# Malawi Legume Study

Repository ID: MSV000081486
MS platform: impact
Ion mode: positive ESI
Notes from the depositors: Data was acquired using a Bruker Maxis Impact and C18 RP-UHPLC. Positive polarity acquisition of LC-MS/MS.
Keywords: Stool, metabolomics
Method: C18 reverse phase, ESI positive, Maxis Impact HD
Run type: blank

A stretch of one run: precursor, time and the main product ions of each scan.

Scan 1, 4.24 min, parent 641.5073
strong (>30%): 99.983 136.921 232.921 244.092 245.961 247.932 251.005 337.875 353.148 380.266 410.990 453.553 456.874 458.000 469.016 472.952 529.029 540.000 548.963 553.076 559.619 563.031 567.562 585.760 592.972 602.022 602.512 603.030 631.460 641.510
medium (5-30%): 113.936 266.986 336.925 352.770 596.084 600.071

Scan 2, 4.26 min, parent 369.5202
strong (>30%): 120.975 153.851 155.008 196.901 204.964 210.924 243.939 247.938 280.112 280.725 297.987 311.948 328.996 339.000 340.178 343.799 349.000 350.010 358.012 359.987 360.021
medium (5-30%): 237.136 366.318

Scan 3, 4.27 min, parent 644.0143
strong (>30%): 644.010
medium (5-30%): 602.019 641.004 641.502
weak (<5%): 136.920 176.933 187.075 191.030 207.954 249.987 267.945 268.938 299.851 308.855 320.047 321.002 355.919 384.036 384.329 438.072 481.002 495.432 496.890 518.007 523.967 538.012 540.008 562.008 562.532 583.025 601.890 602.963 603.027 610.088 622.013 640.558

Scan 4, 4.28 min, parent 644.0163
strong (>30%): 644.008
medium (5-30%): 602.023 641.007
weak (<5%): 190.046 194.049 211.099 228.003 243.018 243.931 248.980 274.033 359.312 401.311 421.103 430.036 431.902 442.171 455.980 459.995 478.963 491.202 518.000 519.996 578.991 585.493 595.103 597.920 601.977 602.425 603.021 640.791 641.241 641.508 641.747 642.037

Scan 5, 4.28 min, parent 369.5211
strong (>30%): 138.991 210.922 224.964 226.985 228.896 229.932 243.943 247.934 271.938 285.951 288.936 297.958 311.949 312.938 324.897 328.000 338.724 348.005 348.717 349.002 356.869 358.013 360.011

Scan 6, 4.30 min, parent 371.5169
strong (>30%): 138.986 156.998 229.921 243.938 244.919 247.933 251.926 254.930 287.957 298.985 309.999 311.931 313.947 317.998 319.015 331.947 337.969 340.003 348.301 349.004 358.005 360.007 367.904
medium (5-30%): 196.920 328.728

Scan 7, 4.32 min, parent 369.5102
strong (>30%): 247.933 297.993 308.997 338.989 339.373 349.008
medium (5-30%): 113.026 147.068 183.917 191.963 207.994 212.920 222.965 229.923 251.049 328.732 330.221 341.924 344.049 350.027 351.962 353.950 355.004 358.019 367.152

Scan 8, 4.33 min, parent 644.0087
strong (>30%): 644.013
medium (5-30%): 641.006
weak (<5%): 136.916 145.956 154.017 164.922 176.103 212.980 215.225 241.043 270.077 290.017 331.966 337.010 366.980 405.747 412.962 450.758 451.124 457.005 481.139 498.000 514.449 518.001 542.010 560.237 582.001 583.025 587.495 595.983 597.936 602.006 610.548 623.025 637.972 641.508

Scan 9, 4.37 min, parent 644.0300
strong (>30%): 602.018 641.000
medium (5-30%): 141.011 169.052 183.952 188.003 226.973 231.053 238.973 246.922 256.824 267.950 270.917 332.937 373.972 380.906 408.199 409.066 418.227 433.974 439.327 467.987 473.948 494.539 518.951 530.938 559.579 580.407 588.376 601.702 623.029 624.904 631.017 637.986 641.503 642.024

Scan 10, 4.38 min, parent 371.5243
strong (>30%): 247.929 276.990 338.003 349.006 358.006
medium (5-30%): 120.980 129.051 196.917 215.913 229.924 231.917 246.921 288.927 296.939 299.083 327.001 331.961 339.010 343.295 345.394 345.660 348.004 348.730 353.960 359.011 360.019 369.015

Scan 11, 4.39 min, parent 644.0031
strong (>30%): 644.013
medium (5-30%): 602.024 640.999 641.504
weak (<5%): 127.127 180.930 287.001 302.014 331.957 351.953 379.035 391.822 399.898 433.960 455.971 457.966 476.119 492.970 518.021 532.655 538.682 552.006 566.033 577.010 582.021 583.010 586.811 587.457 589.994 601.941 603.032 619.067 628.037 638.559 640.684 642.006

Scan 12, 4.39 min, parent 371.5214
strong (>30%): 120.977 138.993 180.106 204.976 212.916 229.920 243.939 247.933 254.925 286.883 297.992 318.017 328.994 336.003 339.012 348.011 348.737 349.004 351.960 353.964 358.002 369.019

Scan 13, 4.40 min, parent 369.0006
strong (>30%): 247.931 254.927 338.003 349.007 355.960 358.012
medium (5-30%): 113.096 195.064 202.894 265.934 266.929 266.963 269.001 285.942 296.932 301.912 310.951 317.202 318.974 328.876 337.764 339.227 348.416 348.719 352.882 353.771 360.012

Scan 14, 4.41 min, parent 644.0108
strong (>30%): 644.010
medium (5-30%): 602.021 641.002 641.500
weak (<5%): 159.027 186.964 221.943 242.941 247.061 264.936 268.914 269.944 287.906 287.944 319.816 338.891 348.024 410.678 412.922 432.489 480.822 521.972 551.870 562.010 564.370 568.986 582.840 582.893 592.526 593.011 598.997 603.025 612.955 622.013 640.953 641.675

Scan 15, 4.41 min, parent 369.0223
strong (>30%): 165.953 212.915 243.943 247.933 324.024 328.978 334.937 342.374 348.731 350.000 353.952 358.022
medium (5-30%): 199.969 239.113 277.993 292.925 318.996 338.996 346.986 348.000 348.137 357.148

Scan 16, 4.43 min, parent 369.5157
strong (>30%): 219.210 232.971 247.931 254.928 271.935 296.933 327.959 349.001
medium (5-30%): 126.009 156.999 175.110 264.954 268.798 278.971 285.884 285.947 296.997 328.695 339.220 339.715 347.992 358.022 358.949

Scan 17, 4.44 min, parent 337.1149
strong (>30%): 159.015 172.959 210.120 214.881 226.947 246.895 250.231 261.000 264.821 277.142 277.941 289.077 291.992 304.074 312.134 316.880

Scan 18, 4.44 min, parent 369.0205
strong (>30%): 245.938 246.984 247.931 331.954 339.007 348.999 355.955 358.009
medium (5-30%): 144.022 204.974 229.925 251.928 270.923 274.932 276.706 288.937 289.186 295.963 297.991 307.998 313.943 319.014 327.949 339.675 349.240 357.739 357.968

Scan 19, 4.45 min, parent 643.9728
strong (>30%): 602.020 641.005 641.501
medium (5-30%): 147.035 198.028 198.894 227.948 230.994 235.017 251.150 262.122 262.945 270.916 279.002 307.000 318.075 319.849 325.968 332.804 339.020 350.875 355.061 356.904 371.978 408.868 444.857 455.041 521.998 557.430 562.009 569.976 578.387 596.967 597.224 603.998 641.060

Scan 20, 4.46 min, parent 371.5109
strong (>30%): 245.938 246.950 247.932 268.915 349.003 350.014 360.014
medium (5-30%): 83.084 243.948 267.984 269.941 275.308 288.937 308.937 318.289 325.894 329.724 338.948 338.998 348.002 353.960 354.184 358.010

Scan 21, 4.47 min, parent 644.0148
strong (>30%): 644.008
medium (5-30%): 602.016 641.011
weak (<5%): 127.056 180.923 182.930 207.004 224.929 270.917 280.942 287.011 317.058 318.998 336.933 349.928 361.031 370.967 421.907 423.979 426.892 432.984 476.855 520.477 539.999 548.144 560.939 576.944 582.009 603.012 619.987 632.949 640.932 641.241 641.316 641.503 642.161

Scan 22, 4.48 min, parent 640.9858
strong (>30%): 257.946 288.936 297.955 568.642 602.024
medium (5-30%): 80.947 123.998 229.028 241.932 245.943 263.946 274.931 278.986 286.840 315.893 343.056 371.023 447.179 458.542 485.437 486.993 487.405 518.010 540.122 541.002 553.026 562.832 583.830 584.955 586.974 591.369 601.784 606.932 621.075 622.041 631.477

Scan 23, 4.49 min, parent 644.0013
strong (>30%): 602.015 644.008
medium (5-30%): 178.788 415.972 456.001 520.017 582.019 603.029 606.241 641.005 641.498
weak (<5%): 132.928 156.956 268.105 279.116 289.158 311.960 393.085 393.895 393.972 410.506 411.974 473.993 496.538 503.123 511.943 538.373 558.081 562.015 584.013 594.996 595.893 622.020 636.585 639.966 642.007

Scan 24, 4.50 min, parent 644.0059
strong (>30%): 644.012
medium (5-30%): 602.016 641.002 641.505
weak (<5%): 195.035 202.953 244.929 272.154 304.940 309.006 343.182 345.048 351.963 395.965 397.065 415.915 461.008 477.985 490.887 490.986 515.880 521.987 532.750 547.393 550.736 566.143 570.978 602.940 608.042 617.964 619.248 622.031 641.254 641.458 642.010 642.491

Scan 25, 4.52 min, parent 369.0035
strong (>30%): 84.958 103.028 125.991 126.134 155.002 164.999 198.968 212.916 215.920 237.161 243.940 247.929 269.967 277.966 287.949 289.713 321.120 325.901 327.999 339.730 343.890 349.007 360.014

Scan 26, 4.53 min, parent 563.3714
strong (>30%): 99.978 111.114 178.999 201.020 232.927 247.938 267.983 268.877 276.900 285.068 302.982 316.892 346.785 351.021 357.272 377.157 382.996 396.923 408.833 430.997 447.257 463.760 477.220 484.016 490.963 502.443 507.031 508.450 512.598 514.210 518.009 525.043 527.960 539.092 542.903 561.332

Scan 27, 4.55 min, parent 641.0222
strong (>30%): 86.097 184.885 248.932 250.915 338.815 363.012 378.995 440.212 455.986 521.995 522.883 543.038 562.012 563.036 569.007 572.945 582.017 593.077 598.584 602.001 602.022 613.930 641.014
medium (5-30%): 269.925 296.987 359.981 365.739 432.207 440.789 502.957 517.998 542.007 575.113 584.031 607.398 634.808

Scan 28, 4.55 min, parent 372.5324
strong (>30%): 138.989 151.992 247.929 271.949 318.999 337.994 348.999 355.956 358.004 360.015
medium (5-30%): 206.971 225.920 246.914 299.961 316.000 330.003 348.752 367.017

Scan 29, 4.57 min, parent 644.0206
strong (>30%): 644.011
medium (5-30%): 582.016 602.014 641.008 641.505
weak (<5%): 133.967 148.980 165.937 227.932 294.912 305.889 310.172 330.919 348.879 364.805 388.880 396.986 458.951 468.848 471.302 476.028 518.002 541.006 542.966 550.730 561.997 565.038 565.181 571.002 598.851 601.779 603.049 608.891 609.311 622.022 622.970

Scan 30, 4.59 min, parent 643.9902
strong (>30%): 204.976 228.982 243.935 318.667 382.029 551.083 582.010 602.022 603.027 621.039 640.952 641.000 641.512
medium (5-30%): 136.917 149.062 198.985 207.987 222.887 237.020 269.759 320.881 333.944 409.095 410.266 523.171 527.136 534.993 538.009 542.438 558.456 570.908 580.927 617.940 624.047 641.102 642.252
